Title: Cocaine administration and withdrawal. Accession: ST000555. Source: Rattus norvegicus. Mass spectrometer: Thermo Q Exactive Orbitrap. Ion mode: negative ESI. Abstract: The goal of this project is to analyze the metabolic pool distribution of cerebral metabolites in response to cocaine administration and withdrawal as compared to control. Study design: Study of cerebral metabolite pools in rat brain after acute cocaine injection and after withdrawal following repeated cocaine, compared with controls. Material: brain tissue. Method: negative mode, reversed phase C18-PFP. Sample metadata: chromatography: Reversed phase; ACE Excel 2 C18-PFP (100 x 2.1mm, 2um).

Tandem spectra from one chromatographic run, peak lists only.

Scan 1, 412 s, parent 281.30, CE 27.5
    [110.97,8]
    [182.19,10]
    [235.96,31]
    [236.80,100]
    [237.70,16]
    [257.17,20]
    [259.96,21]
    [263.13,76]
    [263.98,20]
    [264.98,24]
    [268.50,18]
    [271.65,77]
    [272.55,63]
    [281.60,12]

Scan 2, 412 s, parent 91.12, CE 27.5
    [58.95,6]
    [70.91,13]
    [75.01,1]
    [89.04,4]
    [90.94,100]

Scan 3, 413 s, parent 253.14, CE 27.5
    [191.02,5]
    [209.14,31]
    [229.91,5]
    [230.88,9]
    [233.84,20]
    [234.93,100]
    [236.23,8]
    [244.26,13]
    [252.91,15]

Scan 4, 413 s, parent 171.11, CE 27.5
    [74.82,5]
    [111.12,2]
    [125.02,13]
    [126.01,4]
    [127.16,34]
    [128.00,2]
    [152.16,2]
    [153.05,13]
    [154.04,2]
    [158.99,1]
    [171.02,100]

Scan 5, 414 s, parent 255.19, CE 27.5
    [154.03,4]
    [182.96,6]
    [210.94,11]
    [227.03,6]
    [233.26,4]
    [235.75,13]
    [236.87,83]
    [237.97,25]
    [241.57,5]
    [242.84,10]
    [245.77,30]
    [246.82,6]
    [255.16,100]

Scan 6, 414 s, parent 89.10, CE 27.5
    [87.86,10]
    [88.91,100]

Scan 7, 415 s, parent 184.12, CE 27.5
    [57.25,9]
    [69.03,11]
    [88.99,67]
    [96.96,15]
    [139.05,100]
    [140.17,28]
    [141.09,49]
    [147.12,9]
    [153.94,11]
    [155.14,43]
    [161.81,9]
    [165.06,62]
    [165.99,28]
    [166.99,17]

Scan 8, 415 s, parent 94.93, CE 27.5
    [93.90,10]
    [94.96,100]

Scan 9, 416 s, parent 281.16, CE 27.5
    [206.06,13]
    [224.97,13]
    [237.14,40]
    [237.95,22]
    [258.84,100]
    [259.88,42]
    [262.05,23]
    [263.04,35]
    [264.92,30]
    [265.94,11]
    [271.76,94]
    [272.46,69]
    [279.03,33]
    [281.34,16]

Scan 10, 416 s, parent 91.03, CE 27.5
    [58.94,5]
    [70.90,7]
    [88.93,3]
    [90.99,100]

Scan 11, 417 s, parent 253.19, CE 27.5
    [127.36,6]
    [196.41,5]
    [208.96,28]
    [223.17,5]
    [229.97,20]
    [230.83,17]
    [231.46,6]
    [233.86,27]
    [234.90,100]
    [235.81,13]
    [243.66,6]
    [244.67,19]
    [252.81,9]
    [253.54,8]

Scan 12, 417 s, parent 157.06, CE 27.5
    [71.03,2]
    [96.94,1]
    [98.12,1]
    [100.95,2]
    [111.05,1]
    [112.96,6]
    [114.07,2]
    [127.87,1]
    [139.11,10]
    [157.07,100]

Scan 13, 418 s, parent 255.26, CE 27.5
    [128.77,6]
    [183.02,7]
    [210.99,18]
    [212.05,11]
    [232.03,26]
    [233.32,5]
    [233.95,6]
    [236.28,41]
    [236.95,100]
    [237.86,13]
    [246.06,25]
    [246.95,5]
    [255.07,94]

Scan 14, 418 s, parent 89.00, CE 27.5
    [88.91,100]

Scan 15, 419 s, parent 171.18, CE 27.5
    [58.95,1]
    [75.00,2]
    [109.02,1]
    [124.93,9]
    [127.07,18]
    [139.03,2]
    [141.28,1]
    [149.90,7]
    [151.32,3]
    [152.01,7]
    [153.11,12]
    [154.06,6]
    [162.84,2]
    [171.07,100]

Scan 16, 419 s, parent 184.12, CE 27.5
    [56.88,13]
    [89.00,68]
    [97.01,18]
    [101.02,8]
    [121.23,8]
    [123.03,8]
    [139.04,100]
    [140.09,17]
    [141.01,14]
    [148.97,8]
    [155.10,11]
    [165.03,62]
    [166.02,6]
    [167.13,12]

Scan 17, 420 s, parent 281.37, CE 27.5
    [236.77,50]
    [244.51,12]
    [249.00,7]
    [251.95,9]
    [259.12,100]
    [260.01,36]
    [261.43,15]
    [263.08,38]
    [268.63,6]
    [269.34,7]
    [271.67,52]
    [281.38,58]

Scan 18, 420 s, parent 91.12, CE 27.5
    [59.04,6]
    [70.92,7]
    [88.92,4]
    [90.85,100]

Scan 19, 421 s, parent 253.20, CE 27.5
    [139.64,5]
    [209.10,8]
    [224.21,7]
    [229.84,10]
    [230.83,35]
    [231.53,6]
    [234.00,45]
    [234.84,100]
    [236.03,31]
    [243.33,12]
    [243.97,12]
    [244.87,7]
    [252.94,20]

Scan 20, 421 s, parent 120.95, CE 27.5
    [77.01,2]
    [92.78,1]
    [120.95,100]

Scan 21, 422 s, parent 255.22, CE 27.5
    [151.72,9]
    [195.18,8]
    [199.30,5]
    [209.06,5]
    [211.09,30]
    [229.98,6]
    [233.88,48]
    [236.01,26]
    [237.02,100]
    [239.54,6]
    [240.15,6]
    [245.78,45]
    [246.84,57]
    [255.08,57]

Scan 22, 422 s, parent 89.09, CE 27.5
    [87.98,5]
    [88.95,100]

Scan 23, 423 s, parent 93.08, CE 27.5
    [92.93,100]

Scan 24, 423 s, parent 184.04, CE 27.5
    [89.02,36]
    [91.98,8]
    [96.66,12]
    [100.93,12]
    [115.21,8]
    [121.06,11]
    [123.14,9]
    [139.09,100]
    [140.10,7]
    [141.06,16]
    [148.39,20]
    [165.01,65]
    [167.10,23]
    [175.67,7]

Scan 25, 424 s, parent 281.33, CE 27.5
    [142.21,11]
    [148.87,9]
    [235.97,13]
    [236.96,50]
    [238.31,23]
    [252.26,6]
    [258.67,52]
    [259.28,38]
    [259.93,77]
    [263.04,65]
    [267.63,11]
    [271.57,100]
    [272.60,37]
    [281.43,36]

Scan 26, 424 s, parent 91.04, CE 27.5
    [58.93,5]
    [71.01,8]
    [88.96,4]
    [90.97,100]

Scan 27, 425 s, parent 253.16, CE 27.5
    [195.95,5]
    [208.00,7]
    [208.97,9]
    [221.14,8]
    [224.71,10]
    [229.84,12]
    [231.05,21]
    [231.92,12]
    [233.92,11]
    [234.86,100]
    [236.09,24]
    [243.63,58]
    [244.80,6]
    [252.92,14]

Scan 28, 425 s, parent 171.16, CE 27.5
    [71.05,4]
    [75.05,5]
    [108.88,3]
    [110.96,3]
    [124.99,20]
    [127.10,45]
    [141.07,3]
    [150.01,6]
    [151.97,7]
    [152.98,45]
    [154.02,3]
    [158.79,4]
    [162.85,2]
    [171.11,100]

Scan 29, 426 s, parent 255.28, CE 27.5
    [126.99,5]
    [183.15,6]
    [208.83,7]
    [211.20,11]
    [231.92,6]
    [233.19,14]
    [234.22,9]
    [235.91,12]
    [237.11,100]
    [238.23,5]
    [241.92,7]
    [245.64,45]
    [246.57,23]
    [255.23,56]

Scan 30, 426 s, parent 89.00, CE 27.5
    [87.98,5]
    [88.96,100]

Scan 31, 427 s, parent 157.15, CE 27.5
    [96.88,1]
    [99.95,1]
    [100.99,3]
    [111.01,1]
    [111.74,1]
    [113.03,7]
    [114.02,1]
    [126.85,1]
    [129.06,1]
    [129.92,1]
    [138.97,11]
    [147.24,1]
    [157.07,100]

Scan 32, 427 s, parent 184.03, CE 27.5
    [69.00,16]
    [89.03,57]
    [91.81,6]
    [97.13,12]
    [122.83,6]
    [137.26,5]
    [139.04,75]
    [140.08,15]
    [155.03,5]
    [165.05,100]
    [166.10,6]
    [167.08,6]

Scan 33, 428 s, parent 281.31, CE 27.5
    [168.96,7]
    [191.67,10]
    [236.98,22]
    [253.20,13]
    [253.96,12]
    [259.27,100]
    [262.13,21]
    [263.32,11]
    [264.01,36]
    [271.54,16]
    [272.24,37]
    [272.98,13]
    [274.41,7]
    [281.15,42]

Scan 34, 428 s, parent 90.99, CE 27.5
    [58.95,5]
    [70.94,9]
    [88.96,3]
    [90.88,100]

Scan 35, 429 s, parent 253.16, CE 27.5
    [179.16,6]
    [183.24,8]
    [208.18,11]
    [209.04,20]
    [229.88,26]
    [231.06,16]
    [233.79,47]
    [234.98,100]
    [235.99,26]
    [239.47,9]
    [243.20,25]
    [244.07,41]
    [244.84,31]
    [253.00,77]

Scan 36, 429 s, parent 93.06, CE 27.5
    [92.93,100]

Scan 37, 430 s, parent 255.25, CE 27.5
    [193.19,8]
    [202.15,7]
    [211.13,39]
    [226.05,5]
    [232.90,28]
    [233.95,6]
    [235.92,17]
    [237.01,100]
    [237.97,7]
    [241.19,6]
    [245.10,18]
    [245.99,41]
    [246.88,15]
    [255.09,65]

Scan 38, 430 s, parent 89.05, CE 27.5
    [87.98,9]
    [89.04,100]

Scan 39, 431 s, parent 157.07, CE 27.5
    [101.01,1]
    [111.12,2]
    [112.77,9]
    [114.19,2]
    [125.01,1]
    [126.11,1]
    [127.14,1]
    [129.04,1]
    [138.91,4]
    [147.07,1]
    [157.01,100]

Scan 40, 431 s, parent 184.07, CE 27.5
    [73.13,12]
    [89.02,100]
    [96.90,13]
    [101.11,25]
    [123.07,7]
    [124.99,10]
    [137.29,8]
    [139.16,99]
    [140.15,11]
    [141.12,11]
    [154.86,16]
    [165.03,92]
    [165.90,26]
    [167.10,20]

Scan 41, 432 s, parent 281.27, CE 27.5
    [184.02,9]
    [208.72,8]
    [236.94,26]
    [258.53,90]
    [259.80,53]
    [262.15,49]
    [263.01,19]
    [264.09,57]
    [267.49,12]
    [269.03,66]
    [271.84,68]
    [272.45,85]
    [273.17,36]
    [281.53,100]

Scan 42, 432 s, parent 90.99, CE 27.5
    [58.99,4]
    [70.98,7]
    [89.07,5]
    [90.87,100]

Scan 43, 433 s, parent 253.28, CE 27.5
    [179.75,4]
    [209.09,12]
    [224.07,6]
    [229.92,15]
    [230.96,9]
    [234.12,44]
    [234.99,100]
    [236.03,20]
    [241.01,9]
    [242.95,8]
    [243.91,4]
    [244.52,4]
    [245.19,4]

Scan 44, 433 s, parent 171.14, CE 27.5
    [99.17,1]
    [111.19,4]
    [125.06,3]
    [127.12,32]
    [129.03,2]
    [149.94,4]
    [152.07,3]
    [152.92,26]
    [153.98,4]
    [171.04,100]

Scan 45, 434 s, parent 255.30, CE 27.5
    [183.08,6]
    [210.57,12]
    [211.26,9]
    [212.12,7]
    [226.17,8]
    [232.74,22]
    [233.46,6]
    [236.12,34]
    [237.05,64]
    [238.11,17]
    [245.73,57]
    [246.38,14]
    [252.94,7]
    [255.04,100]

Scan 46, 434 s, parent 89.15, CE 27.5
    [70.91,1]
    [88.95,100]

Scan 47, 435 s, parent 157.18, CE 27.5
    [88.04,1]
    [101.04,1]
    [111.04,2]
    [113.08,7]
    [113.88,4]
    [127.96,1]
    [129.08,3]
    [139.01,9]
    [157.06,100]

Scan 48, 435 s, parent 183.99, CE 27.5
    [88.93,53]
    [96.04,14]
    [97.18,9]
    [123.14,13]
    [124.56,8]
    [139.08,100]
    [140.02,14]
    [141.11,14]
    [152.94,10]
    [154.91,8]
    [165.00,78]
    [165.99,14]
    [175.15,7]
    [183.97,8]

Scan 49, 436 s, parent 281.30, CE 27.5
    [209.88,16]
    [221.15,6]
    [223.11,6]
    [236.98,38]
    [238.02,8]
    [258.54,52]
    [259.46,8]
    [262.26,7]
    [263.12,34]
    [263.79,8]
    [266.78,26]
    [271.86,100]
    [272.59,32]
    [281.08,49]

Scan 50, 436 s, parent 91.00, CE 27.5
    [58.96,6]
    [61.00,1]
    [70.93,5]
    [88.95,4]
    [90.84,100]

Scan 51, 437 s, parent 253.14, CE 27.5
    [101.02,5]
    [160.80,6]
    [178.88,7]
    [192.19,6]
    [209.19,10]
    [229.99,7]
    [230.93,14]
    [231.61,11]
    [234.06,26]
    [235.00,100]
    [237.92,5]
    [243.08,35]
    [243.83,14]
    [253.13,19]

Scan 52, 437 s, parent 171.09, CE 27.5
    [74.86,2]
    [94.92,2]
    [125.06,13]
    [126.07,3]
    [127.03,30]
    [127.94,3]
    [151.84,9]
    [153.05,21]
    [158.02,3]
    [171.06,100]

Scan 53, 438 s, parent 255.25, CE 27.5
    [112.89,10]
    [211.02,21]
    [212.01,18]
    [232.80,34]
    [236.00,38]
    [236.93,100]
    [237.54,7]
    [238.33,8]
    [246.11,75]
    [255.25,92]

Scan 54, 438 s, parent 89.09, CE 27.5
    [58.97,1]
    [70.92,1]
    [89.01,100]

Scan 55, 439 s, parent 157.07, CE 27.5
    [83.05,1]
    [95.09,1]
    [100.99,1]
    [111.01,2]
    [113.00,6]
    [115.02,1]
    [129.10,2]
    [138.08,2]
    [139.07,11]
    [140.03,2]
    [141.85,1]
    [157.13,100]

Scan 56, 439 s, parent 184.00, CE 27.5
    [57.06,8]
    [89.08,32]
    [101.18,10]
    [124.82,6]
    [139.14,90]
    [139.93,15]
    [141.20,15]
    [153.01,15]
    [153.95,9]
    [155.02,10]
    [157.14,8]
    [161.87,7]
    [164.98,100]
    [166.18,35]

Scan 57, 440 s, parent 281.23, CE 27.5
    [111.07,6]
    [189.09,9]
    [237.19,38]
    [258.07,38]
    [259.50,61]
    [262.94,75]
    [263.94,15]
    [265.15,12]
    [271.17,64]
    [271.98,100]
    [273.00,51]
    [277.03,13]
    [278.09,6]
    [281.55,7]

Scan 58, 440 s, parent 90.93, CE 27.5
    [59.07,3]
    [70.87,8]
    [89.07,5]
    [90.86,100]

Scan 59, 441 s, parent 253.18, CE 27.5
    [113.01,15]
    [198.57,5]
    [208.96,19]
    [211.23,13]
    [229.88,28]
    [231.20,27]
    [234.01,30]
    [234.93,100]
    [235.98,21]
    [239.69,24]
    [243.38,44]
    [244.17,24]
    [244.96,7]
    [253.07,59]

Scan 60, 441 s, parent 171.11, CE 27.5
    [75.02,3]
    [99.15,2]
    [111.10,2]
    [125.20,14]
    [126.15,4]
    [127.07,32]
    [128.00,3]
    [139.04,2]
    [149.99,8]
    [151.90,12]
    [153.09,27]
    [153.99,5]
    [158.70,1]
    [171.14,100]

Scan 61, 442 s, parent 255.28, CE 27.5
    [209.90,14]
    [211.21,7]
    [215.06,5]
    [223.06,8]
    [231.97,14]
    [233.27,13]
    [234.22,24]
    [235.99,9]
    [237.04,100]
    [241.98,5]
    [242.82,9]
    [245.90,62]
    [246.95,24]
    [255.30,39]

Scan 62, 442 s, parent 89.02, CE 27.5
    [70.94,1]
    [88.95,100]

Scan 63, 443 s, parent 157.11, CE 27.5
    [95.93,1]
    [99.03,1]
    [101.03,2]
    [101.89,1]
    [110.00,1]
    [111.19,3]
    [111.92,4]
    [112.93,8]
    [113.91,2]
    [115.05,1]
    [126.94,1]
    [138.87,9]
    [139.95,1]
    [157.02,100]

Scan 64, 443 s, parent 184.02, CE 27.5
    [57.12,15]
    [68.84,11]
    [89.05,79]
    [101.04,38]
    [109.00,11]
    [111.10,16]
    [124.84,16]
    [137.18,11]
    [139.00,96]
    [139.94,45]
    [162.96,6]
    [164.41,18]
    [165.09,100]
    [167.59,16]

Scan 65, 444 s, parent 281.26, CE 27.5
    [166.87,12]
    [234.11,21]
    [236.87,37]
    [239.14,13]
    [258.36,100]
    [258.97,80]
    [260.52,33]
    [262.00,36]
    [263.09,39]
    [267.33,32]
    [271.27,55]
    [272.06,83]
    [274.15,15]
    [281.49,19]

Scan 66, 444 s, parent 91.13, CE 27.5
    [59.02,5]
    [70.99,6]
    [88.93,4]
    [90.86,100]

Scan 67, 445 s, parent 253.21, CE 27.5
    [179.10,9]
    [209.22,30]
    [230.68,11]
    [231.48,11]
    [233.89,29]
    [235.00,100]
    [236.02,13]
    [240.08,4]
    [242.83,6]
    [243.77,35]
    [245.07,9]
    [252.96,31]

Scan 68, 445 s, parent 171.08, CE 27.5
    [109.11,2]
    [125.08,5]
    [127.02,42]
    [152.01,7]
    [152.99,19]
    [154.00,3]
    [157.04,2]
    [162.96,2]
    [171.14,100]

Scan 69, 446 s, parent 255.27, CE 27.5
    [110.97,8]
    [140.93,6]
    [155.56,7]
    [211.22,7]
    [232.04,24]
    [233.85,5]
    [235.98,28]
    [236.90,100]
    [237.80,8]
    [242.85,6]
    [245.21,20]
    [245.97,5]
    [246.85,10]
    [255.09,92]

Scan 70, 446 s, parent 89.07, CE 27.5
    [71.09,1]
    [88.96,100]

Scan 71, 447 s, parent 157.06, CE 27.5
    [57.06,1]
    [101.06,1]
    [110.76,1]
    [112.69,9]
    [113.40,1]
    [117.01,1]
    [128.94,1]
    [137.98,1]
    [139.04,5]
    [157.00,100]

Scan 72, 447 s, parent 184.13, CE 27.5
    [88.94,44]
    [95.91,15]
    [125.70,12]
    [128.02,13]
    [137.18,11]
    [139.08,87]
    [139.97,29]
    [141.18,49]
    [154.83,18]
    [161.90,15]
    [165.10,100]
    [166.16,15]
    [167.05,29]
    [175.93,11]

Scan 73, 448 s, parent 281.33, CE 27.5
    [166.94,11]
    [192.76,26]
    [211.24,17]
    [226.11,7]
    [236.80,30]
    [258.75,19]
    [259.45,14]
    [262.57,11]
    [263.33,31]
    [267.84,6]
    [268.83,11]
    [271.82,100]
    [272.67,21]
    [281.42,27]

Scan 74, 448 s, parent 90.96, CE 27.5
    [58.95,7]
    [71.00,5]
    [75.11,1]
    [88.94,3]
    [90.93,100]

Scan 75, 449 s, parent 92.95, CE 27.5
    [92.94,100]

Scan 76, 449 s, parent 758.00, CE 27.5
    [651.99,13]
    [680.63,82]
    [683.61,100]
    [703.88,44]
    [721.38,45]
    [726.37,82]
    [727.88,39]
    [742.32,40]

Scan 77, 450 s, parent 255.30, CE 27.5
    [181.22,7]
    [210.80,33]
    [223.03,5]
    [232.71,8]
    [233.43,18]
    [235.85,12]
    [236.85,100]
    [237.67,11]
    [241.88,7]
    [245.78,15]
    [246.67,20]
    [255.24,85]

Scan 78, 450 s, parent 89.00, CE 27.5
    [59.09,1]
    [88.90,100]
